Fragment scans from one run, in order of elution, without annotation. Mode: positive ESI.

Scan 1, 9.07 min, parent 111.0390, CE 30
{"mz_values": [55.055,69.034,69.070,78.999,83.049,84.081,87.004,88.004,89.002,97.010,98.007,106.015],
 "intensity_values": [5,8,9,5,3,3,4,100,26,95,23,9]}

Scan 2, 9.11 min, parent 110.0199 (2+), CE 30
{"mz_values": [69.070,77.999,82.065,86.506,87.004,87.506,88.004,96.009,97.010,98.512,99.512,106.015,108.517,113.964,115.964,116.972,131.974,133.974],
 "intensity_values": [5,7,3,5,100,5,50,17,47,14,10,4,3,22,12,4,14,7]}

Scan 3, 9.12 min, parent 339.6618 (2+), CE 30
{"mz_values": [67.055,69.070,76.022,81.070,83.086,84.045,95.086,97.011,109.101,121.101,122.027,123.116,130.050,132.011,134.125,144.011,162.021,179.048,186.121,233.058,250.215,261.192,265.160,308.090,308.202,326.213,354.208,371.234],
 "intensity_values": [8,8,66,11,8,12,13,10,8,9,8,9,22,8,14,9,49,100,27,34,46,15,8,66,9,10,23,42]}

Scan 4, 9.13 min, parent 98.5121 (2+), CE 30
{"mz_values": [53.039,55.055,56.965,57.034,70.066,71.050,79.055,81.070,87.004,88.005,97.010,100.076],
 "intensity_values": [3,12,4,5,7,5,23,100,6,3,3,4]}

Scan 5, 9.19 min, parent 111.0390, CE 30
{"mz_values": [55.055,69.034,69.070,78.999,88.004,89.002,97.010,98.007,106.015],
 "intensity_values": [4,3,8,5,100,29,99,27,8]}

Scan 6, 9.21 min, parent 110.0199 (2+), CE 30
{"mz_values": [69.070,77.999,82.065,86.506,87.004,87.506,88.004,96.009,97.010,98.512,99.512,106.015,108.517,113.964,115.964,116.972,131.974,133.974],
 "intensity_values": [5,8,4,5,100,4,55,18,56,15,12,5,3,20,14,5,15,8]}

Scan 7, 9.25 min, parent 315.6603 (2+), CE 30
{"mz_values": [76.022,76.040,84.045,116.016,130.049,136.075,142.031,144.011,162.021,162.119,162.621,179.048,233.058,245.058,246.184,260.200,264.194,265.198,280.262,288.194,289.200,289.629,298.142,306.204,307.209,308.089,323.231,448.225],
 "intensity_values": [38,5,18,5,22,6,5,7,34,100,19,55,19,5,11,7,33,6,6,43,6,5,12,23,5,26,22,6]}

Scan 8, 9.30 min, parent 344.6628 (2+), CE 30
{"mz_values": [56.050,76.022,84.045,90.037,130.049,162.021,168.119,179.048,191.122,191.623,210.184,233.058,248.200,265.161,265.225,276.194,282.187,290.210,300.196,308.089,310.182,318.205,327.208,328.192,335.231,336.213,364.210,381.237],
 "intensity_values": [38,19,5,6,11,15,6,25,31,9,100,8,4,9,5,5,16,5,21,14,6,9,8,21,4,6,5,10]}

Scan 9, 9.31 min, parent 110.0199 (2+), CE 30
{"mz_values": [69.070,77.999,82.065,86.506,87.004,87.505,88.004,96.009,97.010,98.512,99.512,106.015,108.518,113.964,115.964,116.972,131.974,133.974],
 "intensity_values": [4,9,4,6,100,4,60,17,50,15,12,5,4,22,15,5,15,8]}

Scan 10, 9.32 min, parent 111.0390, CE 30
{"mz_values": [55.055,68.050,69.070,78.999,87.004,88.004,89.002,97.010,98.007,106.015],
 "intensity_values": [3,3,7,5,4,100,29,94,26,9]}

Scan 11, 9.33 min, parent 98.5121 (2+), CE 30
{"mz_values": [53.039,55.055,56.965,57.034,70.066,71.050,79.055,81.070,87.004,100.076,116.995],
 "intensity_values": [3,13,3,5,10,4,25,100,9,4,3]}

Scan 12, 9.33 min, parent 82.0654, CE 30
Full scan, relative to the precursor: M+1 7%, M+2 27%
{"mz_values": [53.003,53.998,55.018,55.055,56.965,69.969,80.058,82.065],
 "intensity_values": [94,8,6,100,12,6,11,39]}

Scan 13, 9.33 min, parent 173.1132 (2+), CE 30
{"mz_values": [56.050,57.070,61.011,73.011,81.070,87.027,90.037,95.086,100.039,111.596,114.109,127.117,128.052,128.070,128.106,128.590,129.091,131.929,133.117,145.096,149.940,149.979,150.111,150.612,156.138,170.153,210.184,227.145],
 "intensity_values": [58,14,17,100,12,32,16,21,35,30,23,89,66,13,12,92,13,32,17,13,75,13,45,13,16,15,75,17]}

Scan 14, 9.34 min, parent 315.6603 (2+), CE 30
{"mz_values": [76.022,76.040,81.070,84.045,95.085,130.049,133.064,142.032,162.021,162.119,162.621,179.048,191.113,231.042,233.058,242.135,246.184,251.141,264.195,269.175,287.184,288.196,289.629,298.141,298.643,306.204,308.090,323.231],
 "intensity_values": [50,15,12,32,12,49,21,11,39,100,23,60,14,14,20,20,13,12,35,27,18,47,10,30,10,26,28,29]}

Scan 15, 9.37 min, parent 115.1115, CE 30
{"mz_values": [59.050,60.045,69.070,70.066,71.086,74.938,87.044,87.056,92.948],
 "intensity_values": [6,3,7,100,3,9,8,3,6]}

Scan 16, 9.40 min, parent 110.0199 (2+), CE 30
{"mz_values": [55.055,69.070,77.999,82.065,86.506,87.004,87.506,88.004,96.009,97.010,98.512,99.512,106.015,108.517,113.963,115.964,116.972,131.974,133.974],
 "intensity_values": [3,5,9,3,8,100,5,59,18,58,14,13,6,4,24,17,6,16,8]}

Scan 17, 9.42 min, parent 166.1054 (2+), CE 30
{"mz_values": [55.018,55.055,56.050,58.996,67.055,69.070,76.022,81.070,83.086,86.990,87.026,95.086,97.101,104.588,105.000,109.101,114.109,114.611,120.081,120.109,121.582,126.109,134.590,142.122,142.966,143.103,163.148,210.184],
 "intensity_values": [4,5,5,29,5,7,8,8,9,32,6,9,7,20,17,4,100,10,35,4,7,6,10,4,6,23,5,32]}

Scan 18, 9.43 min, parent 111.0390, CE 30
{"mz_values": [55.055,68.050,69.070,78.999,87.004,88.004,89.002,97.010,98.007,106.015],
 "intensity_values": [4,3,7,4,3,100,25,93,23,8]}

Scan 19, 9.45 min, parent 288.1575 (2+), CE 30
{"mz_values": [76.022,76.040,81.070,84.045,85.029,95.086,102.055,109.101,116.016,123.116,130.049,134.125,144.011,162.021,163.116,163.128,163.610,172.123,179.048,183.173,214.632,215.133,250.215,250.642,251.198,288.157,291.177,428.255],
 "intensity_values": [15,10,11,29,6,12,7,10,16,6,58,16,10,24,29,12,5,17,7,8,100,23,10,11,6,6,7,6]}

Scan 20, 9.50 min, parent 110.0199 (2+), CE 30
{"mz_values": [69.070,77.999,78.999,82.066,86.506,87.004,87.506,88.004,96.009,97.010,98.512,99.512,106.015,108.517,113.964,115.964,116.972,131.974,133.974],
 "intensity_values": [5,9,4,4,7,100,6,67,17,67,14,13,7,6,23,16,5,14,8]}

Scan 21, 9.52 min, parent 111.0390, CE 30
{"mz_values": [69.070,78.999,87.004,88.004,89.002,97.010,98.007,106.015],
 "intensity_values": [7,5,4,100,28,91,24,9]}

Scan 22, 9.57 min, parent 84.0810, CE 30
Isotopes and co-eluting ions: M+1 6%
{"mz_values": [53.003,53.998,56.050,84.081],
 "intensity_values": [16,3,100,17]}

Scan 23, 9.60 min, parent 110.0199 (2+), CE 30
{"mz_values": [69.070,77.999,82.065,86.506,87.004,87.506,88.004,96.009,97.010,98.512,99.512,106.015,108.518,113.963,115.964,116.972,131.974,133.974],
 "intensity_values": [4,8,3,7,100,5,60,16,57,13,12,6,3,21,15,5,14,9]}

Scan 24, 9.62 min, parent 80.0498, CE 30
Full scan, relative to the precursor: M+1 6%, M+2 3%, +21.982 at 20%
{"mz_values": [53.003,53.039,53.998,54.006,54.034,65.039,66.047,80.050],
 "intensity_values": [61,16,12,3,8,2,2,100]}

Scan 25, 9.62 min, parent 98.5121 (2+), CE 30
{"mz_values": [53.039,55.055,56.965,57.034,70.066,71.050,79.055,81.070,87.004,100.076],
 "intensity_values": [4,13,3,5,8,3,23,100,4,3]}

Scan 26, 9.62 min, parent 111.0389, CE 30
{"mz_values": [69.070,78.999,87.004,88.004,89.002,97.010,98.007,106.015],
 "intensity_values": [6,6,4,100,26,93,25,8]}

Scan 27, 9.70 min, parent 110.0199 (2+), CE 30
{"mz_values": [55.055,68.094,69.070,77.999,78.999,86.506,87.004,87.506,88.004,96.009,97.010,98.512,99.512,106.015,108.518,113.963,115.964,116.972,131.974,133.974],
 "intensity_values": [3,4,3,7,3,5,100,5,70,17,65,14,13,7,5,25,17,6,14,10]}

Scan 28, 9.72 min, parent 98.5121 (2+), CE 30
{"mz_values": [53.039,55.055,57.034,70.066,71.050,79.055,81.070,87.004,100.076,116.995],
 "intensity_values": [4,12,4,9,5,21,100,4,3,3]}

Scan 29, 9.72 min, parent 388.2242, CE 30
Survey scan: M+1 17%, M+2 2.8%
{"mz_values": [81.070,95.086,97.011,116.016,137.042,162.021,175.147,179.048,193.158,210.184,211.188,240.196,251.145,268.171,269.176,285.197,285.219,296.166,354.171,371.197,388.224],
 "intensity_values": [4,5,9,4,5,4,4,12,5,100,10,6,18,34,4,8,5,7,8,8,88]}

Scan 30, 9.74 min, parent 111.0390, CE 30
{"mz_values": [69.070,78.999,88.004,89.002,97.010,98.007,106.015],
 "intensity_values": [6,4,100,26,99,25,10]}

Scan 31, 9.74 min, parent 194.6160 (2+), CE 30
{"mz_values": [58.066,58.995,76.022,76.040,81.070,84.045,86.990,89.060,95.086,97.011,107.085,114.109,116.016,120.109,126.109,134.590,135.044,135.091,135.116,143.103,143.604,144.011,162.022,163.038,177.127,210.184,240.195,268.171],
 "intensity_values": [6,4,19,18,5,5,4,11,8,4,4,23,25,11,6,29,9,5,4,100,17,6,5,19,4,34,4,4]}

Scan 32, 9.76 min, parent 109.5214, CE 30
{"mz_values": [67.055,77.999,82.065,86.007,87.004,88.004,96.009,97.010],
 "intensity_values": [6,9,3,4,100,14,17,13]}

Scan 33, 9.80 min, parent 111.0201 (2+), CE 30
{"mz_values": [69.070,78.999,87.004,87.506,88.004,88.503,89.002,97.010,97.512,98.007,99.512,100.510,106.015,108.517,115.964,116.972,117.959,133.974,135.969,138.980],
 "intensity_values": [5,4,3,4,100,4,24,94,3,25,22,6,9,9,25,8,7,13,3,4]}

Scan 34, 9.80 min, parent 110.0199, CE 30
{"mz_values": [77.999,78.999,87.004,88.004,96.009,97.010,106.015],
 "intensity_values": [9,4,100,64,14,60,6]}

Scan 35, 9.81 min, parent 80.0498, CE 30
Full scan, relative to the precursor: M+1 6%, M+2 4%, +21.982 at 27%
{"mz_values": [53.003,53.039,53.998,54.006,54.034,65.039,66.047,67.967,80.050],
 "intensity_values": [66,16,11,4,8,3,3,5,100]}

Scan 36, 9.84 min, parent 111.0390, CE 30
{"mz_values": [69.070,78.999,88.004,89.002,97.010,98.007,106.015],
 "intensity_values": [4,4,100,26,93,26,8]}

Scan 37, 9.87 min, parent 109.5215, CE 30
{"mz_values": [67.055,77.999,86.007,87.004,88.004,96.009,97.010],
 "intensity_values": [6,7,4,100,14,17,14]}

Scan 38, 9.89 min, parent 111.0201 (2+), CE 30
{"mz_values": [69.070,78.999,88.004,89.002,97.010,97.512,98.007,99.512,100.510,106.015,108.517,115.964,116.972,117.959,133.974,135.969],
 "intensity_values": [5,4,100,28,92,4,26,19,6,10,7,23,8,7,14,4]}

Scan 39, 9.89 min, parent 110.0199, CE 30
{"mz_values": [69.070,77.999,82.065,87.004,88.004,96.009,97.010,106.015],
 "intensity_values": [5,8,3,100,79,17,82,9]}

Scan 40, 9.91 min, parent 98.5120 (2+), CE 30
{"mz_values": [53.039,55.055,57.034,70.066,71.050,79.055,81.070,87.004,100.076,116.995],
 "intensity_values": [4,13,4,10,4,23,100,3,5,3]}

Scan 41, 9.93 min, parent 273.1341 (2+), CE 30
{"mz_values": [58.066,76.022,81.070,84.045,95.085,98.060,116.016,126.055,130.050,142.032,144.011,162.021,166.158,168.174,175.148,179.048,182.153,193.158,210.185,220.168,229.179,233.058,238.179,238.448,239.183,245.058,291.063,308.090],
 "intensity_values": [8,83,8,27,7,7,12,31,18,10,15,69,14,7,8,97,21,8,11,14,7,31,100,7,17,8,6,33]}

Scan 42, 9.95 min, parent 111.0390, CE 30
{"mz_values": [69.070,78.999,88.004,89.002,97.010,98.007,106.015],
 "intensity_values": [5,4,100,28,90,24,9]}

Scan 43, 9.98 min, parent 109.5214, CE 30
{"mz_values": [67.055,77.999,86.007,87.004,88.004,96.009,97.010],
 "intensity_values": [4,8,4,100,15,15,14]}

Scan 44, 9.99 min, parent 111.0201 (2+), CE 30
{"mz_values": [69.070,78.999,88.004,88.506,89.002,97.010,98.007,99.512,100.510,106.015,108.517,115.964,116.972,117.959,133.974,135.969,138.979],
 "intensity_values": [3,4,100,3,28,96,22,22,5,9,6,23,8,7,13,4,4]}

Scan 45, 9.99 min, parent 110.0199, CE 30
{"mz_values": [68.095,69.070,77.999,78.999,87.004,88.004,96.009,97.010,106.015],
 "intensity_values": [4,4,8,3,100,77,16,73,8]}

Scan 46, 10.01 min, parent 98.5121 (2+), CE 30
{"mz_values": [53.039,55.055,57.034,70.066,71.050,79.055,81.070,87.004,96.840],
 "intensity_values": [3,12,5,7,4,22,100,4,3]}

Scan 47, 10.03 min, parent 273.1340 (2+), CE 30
{"mz_values": [57.070,58.066,69.460,76.022,81.070,84.045,95.085,98.060,104.070,106.086,116.016,126.055,130.050,144.011,162.021,166.158,168.174,179.048,182.153,210.184,220.169,233.058,238.179,238.448,239.183,245.057,308.090,309.092],
 "intensity_values": [9,12,9,76,9,28,9,11,16,11,11,34,22,10,66,13,9,100,16,16,19,27,81,16,11,5,44,9]}

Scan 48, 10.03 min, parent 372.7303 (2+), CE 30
{"mz_values": [69.070,76.022,76.040,81.070,84.045,95.086,102.055,109.101,125.042,130.049,142.031,162.021,170.026,179.048,193.060,233.058,239.178,245.058,281.687,290.691,291.192,326.701,332.702,384.325,402.333,443.296,444.299,460.323],
 "intensity_values": [5,8,18,9,40,10,10,6,5,100,7,8,7,6,6,5,8,9,5,13,6,8,11,5,6,18,6,11]}

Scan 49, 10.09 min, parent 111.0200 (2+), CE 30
{"mz_values": [69.070,78.999,88.004,89.002,97.010,97.512,98.007,99.512,100.510,106.015,108.517,115.964,116.972,117.959,133.974,135.970,138.980],
 "intensity_values": [4,5,100,28,96,3,28,21,5,9,7,25,8,7,15,4,3]}

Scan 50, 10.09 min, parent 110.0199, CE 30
{"mz_values": [77.999,78.999,87.004,88.004,96.009,97.010,106.015],
 "intensity_values": [8,5,100,79,16,71,7]}

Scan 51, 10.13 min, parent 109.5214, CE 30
{"mz_values": [67.055,77.999,86.007,87.004,88.004,96.009,97.010],
 "intensity_values": [4,7,4,100,21,18,20]}

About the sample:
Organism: Homo sapiens
Strain: RKO
Treatment: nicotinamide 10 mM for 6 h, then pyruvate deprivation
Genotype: SIRT3 knockdown (shSIRT3)
Material: colorectal cancer cells
Time: 72 h pyruvate deprivation
Method: positive mode, HSS T3 reversed phase
Data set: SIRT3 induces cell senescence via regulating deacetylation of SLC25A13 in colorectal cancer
